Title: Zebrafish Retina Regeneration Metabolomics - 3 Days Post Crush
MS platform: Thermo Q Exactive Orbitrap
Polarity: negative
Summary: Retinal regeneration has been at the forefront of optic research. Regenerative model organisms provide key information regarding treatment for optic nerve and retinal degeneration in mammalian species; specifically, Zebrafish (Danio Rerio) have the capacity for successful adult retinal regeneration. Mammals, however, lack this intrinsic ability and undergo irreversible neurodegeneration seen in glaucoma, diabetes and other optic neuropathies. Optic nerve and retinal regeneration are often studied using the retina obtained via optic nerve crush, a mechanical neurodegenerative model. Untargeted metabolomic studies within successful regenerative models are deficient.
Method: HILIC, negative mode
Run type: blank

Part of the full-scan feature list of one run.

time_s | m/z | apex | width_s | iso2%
720 | 160.892 | 5.2e4 | 12 | -
720 | 105.045 | 4.7e4 | 39 | -
720 | 172.106 | 4.1e4 | 52 | -
720 | 170.090 | 4.0e4 | 5 | -
720 | 191.092 | 3.4e4 | 17 | -
720 | 141.055 | 3.3e4 | 7 | -
720 | 352.848 | 2.9e4 | 6 | -
721 | 254.962 | 2.4e5 | 95 | -
721 | 141.020 | 6.5e4 | 8 | -
721 | 162.111 | 5.9e4 | 21 | -
721 | 199.097 | 5.5e4 | 96 | -
721 | 380.257 | 5.0e4 | 20 | -
721 | 171.027 | 4.7e4 | 10 | -
721 | 163.911 | 4.4e4 | 18 | -
721 | 353.217 | 4.4e4 | 63 | -
721 | 426.803 | 4.1e4 | 8 | -
722 | 375.180 | 6.8e4 | 55 | -
722 | 175.087 | 4.0e4 | 45 | -
722 | 146.053 | 3.9e4 | 171 | -
722 | 187.134 | 3.8e4 | 14 | -
723 | 414.888 | 4.4e4 | 7 | -
723 | 176.127 | 4.0e4 | 29 | -
723 | 220.147 | 3.8e4 | 7 | -
723 | 207.946 | 3.7e4 | 21 | -
724 | 117.932 | 1.3e5 | 6 | -
724 | 160.954 | 5.4e4 | 13 | -
724 | 215.859 | 4.5e4 | 46 | -
724 | 187.061 | 3.7e4 | 19 | -
725 | 116.940 | 7.1e4 | 12 | -
725 | 158.958 | 5.1e4 | 60 | -
725 | 323.814 | 4.1e4 | 24 | -
725 | 279.234 | 3.4e4 | 7 | -
727 | 121.040 | 7.7e4 | 24 | -
727 | 337.237 | 7.5e4 | 34 | -
727 | 159.893 | 4.6e4 | 14 | -
727 | 461.016 | 4.6e4 | 37 | -
727 | 496.974 | 4.6e4 | 38 | -
727 | 238.969 | 4.4e4 | 6 | -
727 | 110.975 | 4.1e4 | 10 | -
727 | 119.024 | 4.1e4 | 27 | -
727 | 148.095 | 4.0e4 | 28 | -
727 | 87.718 | 3.4e4 | 14 | -
727 | 214.019 | 2.8e4 | 10 | -
728 | 180.956 | 5.0e4 | 81 | -
728 | 103.003 | 4.5e4 | 41 | -
728 | 130.095 | 3.8e4 | 9 | -
728 | 423.740 | 3.8e4 | 15 | -
728 | 235.979 | 3.8e4 | 15 | -
728 | 217.108 | 3.4e4 | 9 | -
728 | 237.000 | 3.3e4 | 19 | -
728 | 119.975 | 3.1e4 | 10 | -
729 | 116.941 | 6.4e4 | 10 | -
729 | 171.020 | 4.8e4 | 10 | -
729 | 170.939 | 3.3e4 | 10 | -
729 | 146.053 | 3.3e4 | 10 | -
729 | 116.024 | 3.2e4 | 6 | -
729 | 327.182 | 3.1e4 | 9 | -
730 | 202.906 | 1.1e5 | 36 | -
730 | 147.029 | 9.6e4 | 13 | -
730 | 243.900 | 5.5e4 | 71 | -
730 | 314.806 | 4.3e4 | 23 | -
730 | 127.049 | 4.1e4 | 7 | -
730 | 143.034 | 4.0e4 | 24 | -
730 | 112.039 | 3.8e4 | 21 | -
730 | 390.295 | 3.8e4 | 8 | -
731 | 116.914 | 8.5e4 | 8 | -
731 | 158.917 | 5.8e4 | 68 | -
731 | 159.935 | 5.1e4 | 87 | -
731 | 170.090 | 4.0e4 | 10 | -
732 | 133.016 | 4.4e4 | 34 | -
732 | 230.945 | 3.3e4 | 8 | -
733 | 141.923 | 1.1e5 | 57 | -
733 | 155.004 | 5.8e4 | 17 | -
733 | 203.155 | 5.4e4 | 24 | -
733 | 217.878 | 5.2e4 | 15 | -
733 | 134.080 | 3.7e4 | 22 | -
733 | 141.936 | 3.0e4 | 9 | -
734 | 339.762 | 5.8e4 | 91 | -
734 | 108.019 | 5.3e4 | 39 | -
734 | 161.940 | 5.0e4 | 68 | -
734 | 244.898 | 4.7e4 | 40 | -
734 | 206.155 | 4.1e4 | 30 | -
736 | 240.970 | 4.0e4 | 22 | -
737 | 113.054 | 3.8e4 | 16 | -
738 | 249.150 | 5.1e4 | 48 | -
738 | 133.016 | 4.4e4 | 5 | -
738 | 207.946 | 4.3e4 | 21 | -
738 | 192.111 | 4.0e4 | 16 | -
738 | 158.949 | 4.0e4 | 14 | -
738 | 228.205 | 3.8e4 | 9 | -
738 | 399.891 | 3.8e4 | 9 | -
738 | 254.907 | 3.4e4 | 19 | -
738 | 163.911 | 3.4e4 | 17 | -
740 | 496.974 | 4.5e4 | 25 | -
741 | 122.024 | 4.7e4 | 29 | -
741 | 238.969 | 3.1e4 | 6 | -
742 | 152.043 | 5.1e4 | 77 | -
742 | 119.024 | 4.1e4 | 12 | -
742 | 389.165 | 3.6e4 | 16 | -
742 | 208.098 | 3.0e4 | 9 | -
742 | 126.019 | 2.8e4 | 13 | -
743 | 116.939 | 7.6e4 | 40 | -
743 | 183.102 | 4.9e4 | 13 | -
743 | 187.061 | 4.2e4 | 25 | -
744 | 110.035 | 3.7e4 | 7 | -
745 | 308.905 | 4.1e4 | 22 | -
745 | 141.936 | 3.1e4 | 6 | -
746 | 160.954 | 4.0e4 | 26 | -
746 | 239.068 | 3.9e4 | 10 | -
747 | 138.910 | 2.1e5 | 71 | -
747 | 116.914 | 8.0e4 | 23 | -
747 | 217.878 | 4.2e4 | 22 | -
748 | 158.943 | 1.3e5 | 13 | -
748 | 187.134 | 6.2e4 | 8 | -
748 | 171.019 | 4.6e4 | 105 | -
748 | 438.687 | 3.9e4 | 14 | -
749 | 192.856 | 4.3e4 | 14 | -
749 | 317.903 | 4.0e4 | 13 | -
749 | 179.071 | 3.1e4 | 8 | -
750 | 101.980 | 2.1e5 | 21 | -
750 | 121.040 | 7.3e4 | 43 | -
750 | 339.924 | 6.4e4 | 51 | -
750 | 240.942 | 5.1e4 | 87 | -
750 | 220.147 | 4.6e4 | 18 | -
750 | 113.054 | 4.1e4 | 22 | -
750 | 87.019 | 3.8e4 | 13 | -
751 | 393.102 | 5.9e4 | 117 | -
751 | 134.035 | 5.4e4 | 62 | -
751 | 116.034 | 5.1e4 | 87 | -
751 | 110.975 | 3.6e4 | 34 | -
751 | 105.045 | 3.4e4 | 6 | -
752 | 116.915 | 9.0e4 | 20 | -
752 | 157.921 | 4.4e4 | 12 | -
752 | 374.950 | 3.8e4 | 7 | -
752 | 235.979 | 3.2e4 | 10 | -
752 | 282.253 | 3.1e4 | 14 | -
752 | 230.945 | 3.0e4 | 8 | -
753 | 124.003 | 4.1e4 | 31 | -
753 | 205.160 | 3.9e4 | 19 | -
753 | 411.113 | 3.5e4 | 19 | -
754 | 177.040 | 5.0e4 | 136 | -
754 | 170.090 | 4.0e4 | 29 | -
754 | 180.956 | 3.9e4 | 5 | -
754 | 233.979 | 3.0e4 | 4 | -
755 | 299.858 | 5.7e4 | 115 | -
755 | 97.930 | 5.2e4 | 54 | -
755 | 203.056 | 4.8e4 | 15 | -
755 | 131.989 | 4.8e4 | 53 | -
755 | 119.024 | 3.3e4 | 12 | -
755 | 328.169 | 3.1e4 | 8 | -
756 | 158.952 | 4.7e4 | 7 | -
756 | 176.127 | 4.3e4 | 36 | -
756 | 339.797 | 3.9e4 | 10 | -
756 | 113.035 | 3.8e4 | 16 | -
756 | 76.969 | 3.2e4 | 5 | -
758 | 125.035 | 4.4e4 | 13 | -
758 | 116.006 | 3.7e4 | 39 | -
758 | 396.765 | 3.5e4 | 19 | -
759 | 215.859 | 3.6e4 | 22 | -
759 | 264.161 | 3.5e4 | 12 | -
759 | 216.979 | 3.4e4 | 22 | -
759 | 138.030 | 3.1e4 | 6 | -
759 | 87.720 | 3.1e4 | 15 | -
760 | 203.155 | 5.6e4 | 107 | -
760 | 236.871 | 4.8e4 | 64 | -
760 | 158.925 | 4.2e4 | 14 | -
760 | 380.257 | 4.0e4 | 30 | -
760 | 148.023 | 3.7e4 | 27 | -
760 | 411.113 | 3.4e4 | 10 | -
761 | 223.927 | 2.0e5 | 54 | -
761 | 116.941 | 9.6e4 | 6 | -
761 | 116.914 | 9.3e4 | 28 | -
761 | 88.003 | 4.3e4 | 29 | -
761 | 389.165 | 3.6e4 | 14 | -
761 | 187.134 | 3.6e4 | 5 | -
761 | 141.936 | 3.5e4 | 7 | -
762 | 113.988 | 6.1e4 | 63 | -
762 | 105.045 | 5.8e4 | 12 | -
762 | 170.939 | 5.1e4 | 9 | -
762 | 133.016 | 4.6e4 | 23 | -
762 | 240.970 | 3.5e4 | 7 | -
763 | 158.959 | 6.6e4 | 19 | -
764 | 158.943 | 1.1e5 | 18 | -
764 | 355.188 | 3.9e4 | 8 | -
764 | 110.035 | 3.6e4 | 36 | -
764 | 108.019 | 3.2e4 | 18 | -
765 | 112.039 | 5.1e4 | 31 | -
765 | 260.863 | 4.1e4 | 37 | -
765 | 251.149 | 3.6e4 | 8 | -
765 | 352.225 | 3.3e4 | 21 | -
766 | 136.014 | 5.0e4 | 77 | -
766 | 228.205 | 4.4e4 | 30 | -
766 | 163.949 | 4.3e4 | 15 | -
768 | 132.991 | 9.9e4 | 63 | -
768 | 191.007 | 7.0e4 | 51 | -
768 | 201.113 | 6.0e4 | 79 | -
768 | 334.939 | 3.4e4 | 9 | -
769 | 161.942 | 6.7e4 | 37 | -
769 | 80.011 | 5.5e4 | 61 | -
769 | 203.904 | 5.5e4 | 110 | -
